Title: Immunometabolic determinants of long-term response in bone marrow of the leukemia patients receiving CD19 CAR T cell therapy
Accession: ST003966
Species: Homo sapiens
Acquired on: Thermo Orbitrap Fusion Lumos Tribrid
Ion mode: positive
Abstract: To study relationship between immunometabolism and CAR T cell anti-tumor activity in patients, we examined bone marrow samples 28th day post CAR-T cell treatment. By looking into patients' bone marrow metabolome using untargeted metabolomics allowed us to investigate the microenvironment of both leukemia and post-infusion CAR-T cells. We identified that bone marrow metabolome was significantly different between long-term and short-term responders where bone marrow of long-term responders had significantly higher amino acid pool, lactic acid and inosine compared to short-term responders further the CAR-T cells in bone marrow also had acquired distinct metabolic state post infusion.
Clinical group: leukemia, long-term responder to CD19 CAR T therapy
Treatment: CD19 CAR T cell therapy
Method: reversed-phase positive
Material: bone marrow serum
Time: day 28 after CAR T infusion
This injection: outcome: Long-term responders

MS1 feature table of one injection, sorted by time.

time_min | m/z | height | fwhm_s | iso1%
0.99 | 259.0642 | 9.3e5 | 5 | -
0.99 | 1297.7415 | 8.8e5 | 3 | -
0.99 | 998.1449 | 8.7e5 | 3 | -
0.99 | 1017.8530 | 8.2e5 | 3 | -
0.99 | 825.8383 | 8.1e5 | 6 | -
0.99 | 1255.2500 | 7.5e5 | 2 | -
1.00 | 820.8185 | 4.2e6 | 3 | 31
1.00 | 915.3138 | 4.1e6 | 3 | 70
1.00 | 711.3522 | 4.1e6 | 3 | 75
1.00 | 813.3332 | 4.0e6 | 3 | 79
1.00 | 888.8055 | 3.7e6 | 4 | -
1.00 | 1280.7542 | 3.6e6 | 3 | -
1.00 | 1186.7608 | 3.6e6 | 3 | -
1.00 | 1220.7548 | 3.4e6 | 3 | -
1.00 | 1002.7999 | 3.3e6 | 3 | -
1.00 | 684.8440 | 3.3e6 | 4 | -
1.00 | 1070.7866 | 3.3e6 | 3 | -
1.00 | 327.0517 | 3.3e6 | 7 | -
1.00 | 393.0833 | 3.2e6 | 8 | -
1.00 | 983.3014 | 3.1e6 | 3 | -
1.00 | 643.3647 | 3.0e6 | 3 | 100
1.00 | 949.3076 | 2.7e6 | 4 | 86
1.00 | 1088.1238 | 2.5e6 | 3 | -
1.00 | 956.7933 | 2.5e6 | 3 | 57
1.00 | 1179.2752 | 2.4e6 | 4 | -
1.00 | 1048.1243 | 2.3e6 | 3 | -
1.00 | 1024.7806 | 2.2e6 | 3 | 58
1.00 | 1098.7738 | 2.2e6 | 2 | -
1.00 | 1247.2636 | 2.1e6 | 3 | -
1.00 | 957.4750 | 2.1e6 | 2 | -
1.00 | 1133.4485 | 1.9e6 | 3 | -
1.00 | 1201.4372 | 1.8e6 | 3 | -
1.00 | 1133.7841 | 1.6e6 | 5 | -
1.00 | 195.0992 | 1.6e6 | 7 | -
1.00 | 1020.4719 | 1.6e6 | 3 | -
1.00 | 1187.2623 | 1.6e6 | 3 | -
1.00 | 1252.0855 | 1.5e6 | 3 | -
1.00 | 720.8371 | 1.5e6 | 4 | -
1.00 | 135.0028 | 1.4e6 | 8 | -
1.00 | 100.7582 | 1.4e6 | 3 | -
1.00 | 462.8617 | 1.3e6 | 3 | -
1.00 | 1416.7274 | 1.3e6 | 2 | -
1.00 | 1390.7233 | 1.2e6 | 3 | -
1.00 | 934.8099 | 1.1e6 | 6 | -
1.00 | 1003.1333 | 1.1e6 | 3 | -
1.00 | 1144.1007 | 1.1e6 | 2 | -
1.00 | 1184.4326 | 9.9e5 | 2 | -
1.00 | 855.3140 | 9.8e5 | 4 | -
1.00 | 129.0522 | 9.4e5 | 9 | -
1.00 | 108.3124 | 9.0e5 | 3 | -
1.00 | 1320.0714 | 8.7e5 | 3 | -
1.00 | 991.2884 | 7.5e5 | 3 | -
1.00 | 310.9131 | 3.9e6 | 6 | -
1.00 | 752.8312 | 3.8e6 | 4 | 44
1.00 | 258.8994 | 1.7e6 | 3 | -
1.00 | 244.9236 | 1.7e6 | 5 | -
1.00 | 185.0421 | 1.1e6 | 7 | -
1.00 | 181.0836 | 8.1e5 | 9 | -
1.00 | 157.0471 | 6.2e5 | 9 | -
1.01 | 969.7990 | 4.2e6 | 2 | -
1.01 | 938.7768 | 2.7e6 | 2 | -
1.01 | 257.1625 | 9.6e5 | 7 | -
1.01 | 106.9505 | 9.4e5 | 5 | -
1.01 | 245.0997 | 7.8e5 | 10 | -
1.01 | 193.0948 | 7.2e5 | 10 | -
1.02 | 188.1395 | 4.0e6 | 2 | -
1.02 | 200.0407 | 3.9e6 | 3 | -
1.02 | 178.0588 | 2.6e6 | 4 | -
1.02 | 174.1238 | 2.0e6 | 2 | -
1.02 | 261.1309 | 1.1e6 | 10 | -
1.03 | 170.0924 | 4.1e6 | 3 | -
1.03 | 177.0247 | 2.9e6 | 2 | -
1.03 | 263.0130 | 2.6e6 | 4 | -
1.03 | 306.9772 | 2.1e6 | 3 | -
1.03 | 284.9950 | 1.7e6 | 2 | -
1.03 | 110.0712 | 7.6e5 | 3 | -
1.04 | 151.0478 | 4.3e6 | 2 | -
1.04 | 248.9989 | 4.3e6 | 2 | -
1.04 | 364.9158 | 3.6e6 | 2 | -
1.04 | 306.9577 | 3.5e6 | 2 | -
1.04 | 366.9130 | 3.1e6 | 2 | -
1.04 | 152.0318 | 3.0e6 | 2 | -
1.04 | 198.8621 | 2.9e6 | 2 | -
1.04 | 424.8719 | 2.5e6 | 2 | -
1.04 | 308.9547 | 2.4e6 | 2 | -
1.04 | 139.9821 | 1.6e6 | 2 | -
1.04 | 426.8688 | 1.1e6 | 2 | -
1.05 | 142.0474 | 1.6e6 | 2 | -
1.05 | 143.9880 | 1.1e6 | 3 | -
1.05 | 126.1363 | 6.7e5 | 3 | -
1.05 | 127.0384 | 5.6e5 | 2 | -
1.06 | 148.0602 | 2.9e6 | 3 | -
1.06 | 227.1250 | 2.0e6 | 2 | -
1.06 | 376.9279 | 2.0e6 | 4 | 8
1.06 | 192.0241 | 1.1e6 | 2 | -
1.06 | 170.0421 | 9.9e5 | 2 | -
1.06 | 214.0060 | 9.2e5 | 2 | -
1.06 | 271.9646 | 6.5e5 | 3 | -
1.07 | 136.0479 | 4.3e6 | 2 | -
1.07 | 198.0847 | 3.3e6 | 2 | -
1.07 | 318.9695 | 2.9e6 | 4 | 8
1.07 | 219.0264 | 2.8e6 | 5 | 9
1.07 | 176.1027 | 2.8e6 | 2 | -
1.07 | 159.0762 | 2.2e6 | 2 | -
1.07 | 499.0324 | 2.2e6 | 3 | 13
1.07 | 441.0740 | 1.8e6 | 3 | 16
1.07 | 316.1111 | 1.0e6 | 2 | -
1.07 | 616.9464 | 1.0e6 | 3 | -
1.07 | 220.0666 | 9.6e5 | 3 | -
1.07 | 558.9878 | 8.7e5 | 3 | -
1.07 | 556.9909 | 7.9e5 | 3 | -
1.07 | 614.9492 | 7.5e5 | 3 | -
1.07 | 144.1016 | 6.6e5 | 3 | -
1.08 | 325.1124 | 3.0e6 | 3 | -
1.08 | 145.0494 | 2.1e6 | 6 | 6
1.08 | 198.0970 | 1.8e6 | 4 | 10
1.08 | 127.0388 | 1.5e6 | 5 | -
1.08 | 338.0502 | 1.2e6 | 2 | -
1.08 | 193.1543 | 1.1e6 | 2 | -
1.08 | 405.0500 | 9.4e5 | 3 | -
1.08 | 427.0322 | 7.5e5 | 3 | -
1.08 | 205.0677 | 7.4e5 | 2 | -
1.08 | 180.0865 | 6.3e5 | 4 | -
1.08 | 449.0138 | 6.1e5 | 3 | -
1.08 | 380.9220 | 6.0e5 | 4 | -
1.08 | 146.0810 | 5.3e5 | 5 | -
1.10 | 121.0718 | 7.3e5 | 2 | -
1.11 | 203.1500 | 1.4e6 | 2 | -
1.11 | 370.0734 | 7.0e5 | 4 | -
1.11 | 249.1556 | 5.5e5 | 2 | -
1.12 | 365.1051 | 6.4e5 | 5 | -
1.13 | 223.0638 | 1.4e6 | 33 | -
1.13 | 181.0083 | 7.6e5 | 3 | -
1.13 | 188.1030 | 7.0e5 | 2 | -
1.13 | 115.0366 | 6.9e5 | 3 | -
1.15 | 276.1189 | 2.1e6 | 3 | 11
1.15 | 298.1012 | 1.0e6 | 3 | 11
1.15 | 143.0338 | 5.5e5 | 4 | -
1.15 | 320.0829 | 5.3e5 | 3 | -
1.16 | 160.0344 | 2.9e6 | 2 | 7
1.17 | 129.0658 | 5.8e5 | 4 | -
1.18 | 143.0815 | 1.6e6 | 3 | -
1.18 | 145.0495 | 1.0e6 | 17 | -
1.18 | 367.1211 | 6.5e5 | 3 | 14
1.18 | 164.9299 | 5.6e5 | 13 | -
1.18 | 139.9821 | 1.5e6 | 6 | -
1.18 | 339.9961 | 1.1e6 | 3 | -
1.18 | 341.9939 | 1.0e6 | 3 | -
1.18 | 198.0872 | 6.4e5 | 4 | -
1.19 | 130.0862 | 2.9e6 | 2 | 6
1.19 | 296.0469 | 2.0e6 | 3 | -
1.19 | 246.0908 | 1.6e6 | 3 | -
1.19 | 131.0815 | 1.4e6 | 3 | -
1.19 | 298.0437 | 6.6e5 | 3 | -
1.21 | 175.1078 | 2.2e6 | 2 | -
1.21 | 197.0897 | 5.2e5 | 2 | -
1.22 | 229.1185 | 2.0e6 | 3 | -
1.22 | 268.2455 | 1.3e6 | 21 | 23
1.22 | 119.0161 | 1.2e6 | 2 | -
1.22 | 357.0672 | 9.1e5 | 24 | -
1.22 | 153.1274 | 8.4e5 | 41 | -
1.22 | 109.1011 | 5.4e5 | 21 | -
1.25 | 141.9586 | 9.4e5 | 2 | -
1.25 | 136.0617 | 8.1e5 | 3 | -
1.26 | 139.9822 | 4.1e6 | 5 | 3
1.26 | 346.0094 | 2.9e6 | 10 | 12
1.26 | 398.9891 | 1.8e6 | 7 | 15
1.26 | 420.9713 | 1.4e6 | 6 | 15
1.26 | 335.0194 | 1.2e6 | 9 | -
1.26 | 168.0631 | 1.1e6 | 2 | -
1.26 | 336.0187 | 1.1e6 | 9 | -
1.26 | 389.9734 | 1.0e6 | 9 | -
1.26 | 426.9841 | 9.7e5 | 6 | 20
1.26 | 315.0069 | 6.2e5 | 8 | -
1.26 | 128.0706 | 6.2e5 | 8 | -
1.26 | 478.9296 | 5.9e5 | 5 | 28
1.26 | 324.0017 | 5.7e5 | 12 | -
1.27 | 355.0253 | 3.1e6 | 9 | 14
1.27 | 367.9914 | 1.7e6 | 9 | 15
1.27 | 354.0413 | 1.6e6 | 8 | 16
1.27 | 130.9817 | 1.5e6 | 2 | -
1.27 | 147.0763 | 1.1e6 | 4 | -
1.27 | 358.0006 | 7.6e5 | 8 | -
1.28 | 356.0704 | 1.4e6 | 24 | -
1.29 | 217.1047 | 2.0e6 | 6 | 7
1.29 | 315.0802 | 9.4e5 | 10 | 14
1.29 | 125.9862 | 9.3e5 | 5 | -
1.29 | 311.0356 | 6.4e5 | 10 | -
1.30 | 168.0134 | 2.1e6 | 5 | 4
1.30 | 293.0983 | 1.5e6 | 7 | -
1.30 | 172.9924 | 1.2e6 | 6 | -
1.30 | 172.9770 | 8.4e5 | 6 | -
1.30 | 357.0013 | 8.0e5 | 8 | -
1.30 | 196.0084 | 7.7e5 | 6 | -
1.30 | 539.0601 | 7.3e5 | 8 | 24
1.30 | 436.9656 | 6.6e5 | 5 | -
1.30 | 155.9937 | 6.5e5 | 7 | -
1.30 | 126.0913 | 5.4e5 | 17 | -
1.31 | 141.9586 | 2.0e6 | 3 | -
1.31 | 154.9818 | 1.3e6 | 6 | -
